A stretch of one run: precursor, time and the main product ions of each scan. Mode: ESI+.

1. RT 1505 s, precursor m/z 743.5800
abundant [25-100%] at m/z 743.5798.
less abundant [5-25%] at m/z 265.9637,691.4720,691.9691,713.4825,713.9832.
low abundance [0-5%] at m/z 226.9524,689.5844,707.5007.

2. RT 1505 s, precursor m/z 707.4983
abundant [25-100%] at m/z 707.4989.
less abundant [5-25%] at m/z 307.2641,309.2790.

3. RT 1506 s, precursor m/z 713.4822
abundant [25-100%] at m/z 713.4815.
low abundance [0-5%] at m/z 265.9630,307.2642,308.2680,309.2800,310.2836.

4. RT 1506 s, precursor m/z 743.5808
abundant [25-100%] at m/z 713.4824,743.5809.
less abundant [5-25%] at m/z 265.9630,709.4774,709.9837,713.9841.
low abundance [0-5%] at m/z 90.9764,226.9515,689.5862,707.4983.

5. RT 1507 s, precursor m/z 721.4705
abundant [25-100%] at m/z 721.4702.
less abundant [5-25%] at m/z 691.4696.
low abundance [0-5%] at m/z 70.0647,719.6343.

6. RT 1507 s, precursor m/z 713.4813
abundant [25-100%] at m/z 713.4815.
low abundance [0-5%] at m/z 307.2639,308.2677,309.2797,310.2833,710.9854.

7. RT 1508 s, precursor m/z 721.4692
abundant [25-100%] at m/z 721.4700.
low abundance [0-5%] at m/z 663.5689,691.4684.

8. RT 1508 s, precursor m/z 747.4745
abundant [25-100%] at m/z 713.4808,713.9821,714.4840.
less abundant [5-25%] at m/z 714.9854,715.4841.
low abundance [0-5%] at m/z 689.5848,745.5850.

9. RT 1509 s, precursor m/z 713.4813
abundant [25-100%] at m/z 713.4807.
low abundance [0-5%] at m/z 81.0697,307.2636,308.2679,309.2788,310.2830,710.9851.

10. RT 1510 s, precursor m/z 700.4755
abundant [25-100%] at m/z 700.4736.
low abundance [0-5%] at m/z 90.9771,226.9536,283.2636,362.9272,698.4739.

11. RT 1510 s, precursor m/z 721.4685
abundant [25-100%] at m/z 721.4684.
low abundance [0-5%] at m/z 70.0648,309.2777,663.5669,691.4680,719.6279.

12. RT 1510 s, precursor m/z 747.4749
abundant [25-100%] at m/z 713.4799,713.9821,714.4830.
less abundant [5-25%] at m/z 714.9837.
low abundance [0-5%] at m/z 689.5852,715.4882,745.5815.

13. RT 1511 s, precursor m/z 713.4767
abundant [25-100%] at m/z 713.4813.
low abundance [0-5%] at m/z 95.0854,265.9633,307.2638,308.2669,309.2794,310.2820,710.9844.

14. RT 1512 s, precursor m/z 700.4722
abundant [25-100%] at m/z 700.4728.
low abundance [0-5%] at m/z 226.9505,362.9283,698.4791.

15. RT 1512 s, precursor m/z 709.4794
abundant [25-100%] at m/z 709.4796.
less abundant [5-25%] at m/z 307.2640,309.2799,707.5008.
low abundance [0-5%] at m/z 255.2328,310.2825.

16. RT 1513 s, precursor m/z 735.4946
abundant [25-100%] at m/z 735.4946.
low abundance [0-5%] at m/z 675.5660,700.4731,700.9737,701.4818,733.6089.

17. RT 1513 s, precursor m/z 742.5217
abundant [25-100%] at m/z 742.5206.
less abundant [5-25%] at m/z 265.9632,709.4792,709.9813.
low abundance [0-5%] at m/z 708.0001,710.4789.

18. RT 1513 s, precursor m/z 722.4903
abundant [25-100%] at m/z 722.4862.
less abundant [5-25%] at m/z 720.4894.

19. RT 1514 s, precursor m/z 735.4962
abundant [25-100%] at m/z 735.4949.
low abundance [0-5%] at m/z 307.2644,309.2797,733.6055.

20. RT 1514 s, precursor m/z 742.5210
abundant [25-100%] at m/z 742.5209.
less abundant [5-25%] at m/z 129.9879,265.9616,709.4802,709.9811.

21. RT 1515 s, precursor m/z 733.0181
abundant [25-100%] at m/z 307.2635,309.2793,731.4886.
less abundant [5-25%] at m/z 96.0812,310.2834,730.5175,733.0157.

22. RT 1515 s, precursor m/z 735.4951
abundant [25-100%] at m/z 735.4961.
low abundance [0-5%] at m/z 307.2636,308.2682,309.2798,310.2831,675.5703,733.6099.

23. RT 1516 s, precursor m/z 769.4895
abundant [25-100%] at m/z 735.4956,735.9974,736.4977.
less abundant [5-25%] at m/z 737.0012,737.5000.
low abundance [0-5%] at m/z 711.5625.

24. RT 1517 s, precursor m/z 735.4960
abundant [25-100%] at m/z 735.4952.
low abundance [0-5%] at m/z 307.2645,308.2690,309.2796,310.2835.

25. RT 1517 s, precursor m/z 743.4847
abundant [25-100%] at m/z 743.4827.
low abundance [0-5%] at m/z 226.9520,265.9633,713.4835.

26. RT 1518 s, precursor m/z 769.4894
abundant [25-100%] at m/z 735.4960,735.9976,736.4992.
less abundant [5-25%] at m/z 737.0012.
low abundance [0-5%] at m/z 737.5024,767.5576.

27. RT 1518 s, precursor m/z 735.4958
abundant [25-100%] at m/z 735.4954.
low abundance [0-5%] at m/z 307.2645,308.2682,309.2794,310.2834.

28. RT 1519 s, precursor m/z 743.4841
abundant [25-100%] at m/z 742.5190,743.0220,743.4837.

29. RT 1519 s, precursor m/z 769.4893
abundant [25-100%] at m/z 735.4955,735.9977,736.4990.
less abundant [5-25%] at m/z 737.0017.
low abundance [0-5%] at m/z 90.9770,737.5012,767.5554.

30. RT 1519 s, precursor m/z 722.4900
abundant [25-100%] at m/z 722.4880.
low abundance [0-5%] at m/z 283.2647,720.5070.

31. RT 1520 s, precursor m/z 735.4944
abundant [25-100%] at m/z 735.4958.
low abundance [0-5%] at m/z 307.2646,308.2672,309.2797,310.2838,733.0014.

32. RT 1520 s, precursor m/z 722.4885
abundant [25-100%] at m/z 722.4875.
low abundance [0-5%] at m/z 283.2632.

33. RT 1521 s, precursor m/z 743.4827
abundant [25-100%] at m/z 743.4830.
less abundant [5-25%] at m/z 742.5190,743.0163.

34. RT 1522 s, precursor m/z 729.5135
abundant [25-100%] at m/z 309.2797,729.5128.
less abundant [5-25%] at m/z 255.2330,307.2636,310.2838.

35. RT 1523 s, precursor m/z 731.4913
abundant [25-100%] at m/z 731.4922.
less abundant [5-25%] at m/z 307.2637,309.2794,729.5123.
low abundance [0-5%] at m/z 255.2319,310.2831.

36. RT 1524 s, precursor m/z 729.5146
abundant [25-100%] at m/z 729.5132.
less abundant [5-25%] at m/z 255.2325,307.2639,309.2791.

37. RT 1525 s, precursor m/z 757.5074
abundant [25-100%] at m/z 757.5076.
low abundance [0-5%] at m/z 309.2787.

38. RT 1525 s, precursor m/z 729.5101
abundant [25-100%] at m/z 729.5128.
less abundant [5-25%] at m/z 309.2799.
low abundance [0-5%] at m/z 255.2328.

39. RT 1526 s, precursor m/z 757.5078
abundant [25-100%] at m/z 757.5074.
low abundance [0-5%] at m/z 307.2637,309.2790.

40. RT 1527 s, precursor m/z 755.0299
abundant [25-100%] at m/z 307.2628,309.2792,310.2831.

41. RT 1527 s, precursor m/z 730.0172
abundant [25-100%] at m/z 730.0148.
less abundant [5-25%] at m/z 309.2801.

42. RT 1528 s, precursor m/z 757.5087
abundant [25-100%] at m/z 757.5069.
low abundance [0-5%] at m/z 307.2631,309.2794,755.5269.

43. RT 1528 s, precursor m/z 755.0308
abundant [25-100%] at m/z 307.2644,308.2674,309.2788,753.5052,755.0302.
less abundant [5-25%] at m/z 81.0703,310.2834.

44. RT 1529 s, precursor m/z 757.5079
abundant [25-100%] at m/z 757.5085.
low abundance [0-5%] at m/z 307.2644,309.2801,310.2813,755.0347,755.5330.

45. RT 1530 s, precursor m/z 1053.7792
abundant [25-100%] at m/z 1053.7795.
low abundance [0-5%] at m/z 771.5233,772.5268.

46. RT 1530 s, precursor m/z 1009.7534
abundant [25-100%] at m/z 1009.7544.

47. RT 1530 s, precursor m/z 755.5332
abundant [25-100%] at m/z 307.2642,309.2792,310.2832,753.5047,754.0079,755.5311.

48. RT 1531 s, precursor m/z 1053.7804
abundant [25-100%] at m/z 1053.7786.
low abundance [0-5%] at m/z 771.5231,772.5248,843.5474.

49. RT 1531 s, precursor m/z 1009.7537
abundant [25-100%] at m/z 1009.7529.
low abundance [0-5%] at m/z 727.4966,728.5015,799.5176.

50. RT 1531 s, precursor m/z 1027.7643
abundant [25-100%] at m/z 1027.7627.
less abundant [5-25%] at m/z 1025.7264.

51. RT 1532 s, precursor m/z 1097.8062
abundant [25-100%] at m/z 1097.8055.
low abundance [0-5%] at m/z 815.5476,816.5521.

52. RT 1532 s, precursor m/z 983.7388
abundant [25-100%] at m/z 983.7380.

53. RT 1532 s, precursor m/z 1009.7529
abundant [25-100%] at m/z 1009.7523.
low abundance [0-5%] at m/z 727.4962,728.5014,799.5179,800.5217.

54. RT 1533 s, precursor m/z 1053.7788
abundant [25-100%] at m/z 1053.7784.
low abundance [0-5%] at m/z 771.5232,772.5256,843.5424,857.5592.

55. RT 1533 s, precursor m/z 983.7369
abundant [25-100%] at m/z 983.7375.

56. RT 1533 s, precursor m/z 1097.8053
abundant [25-100%] at m/z 1097.8042.
less abundant [5-25%] at m/z 815.5486.
low abundance [0-5%] at m/z 816.5545,887.5723.

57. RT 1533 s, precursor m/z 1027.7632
abundant [25-100%] at m/z 1027.7639.
less abundant [5-25%] at m/z 1025.7244.

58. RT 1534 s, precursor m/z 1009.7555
abundant [25-100%] at m/z 1009.7536.
low abundance [0-5%] at m/z 727.4990,728.5023,799.5187.

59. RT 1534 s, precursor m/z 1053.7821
abundant [25-100%] at m/z 1053.7797.
low abundance [0-5%] at m/z 771.5241,772.5255,843.5479,844.5500,857.5594.

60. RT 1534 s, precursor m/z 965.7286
abundant [25-100%] at m/z 965.7275.
low abundance [0-5%] at m/z 683.4728.

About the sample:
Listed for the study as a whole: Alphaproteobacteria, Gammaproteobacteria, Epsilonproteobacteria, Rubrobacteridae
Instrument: maXis
This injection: method: C18 reversed phase, positive ESI, maXis QToF; extract: acetone extract of biomass; material: bacterial cells
Study: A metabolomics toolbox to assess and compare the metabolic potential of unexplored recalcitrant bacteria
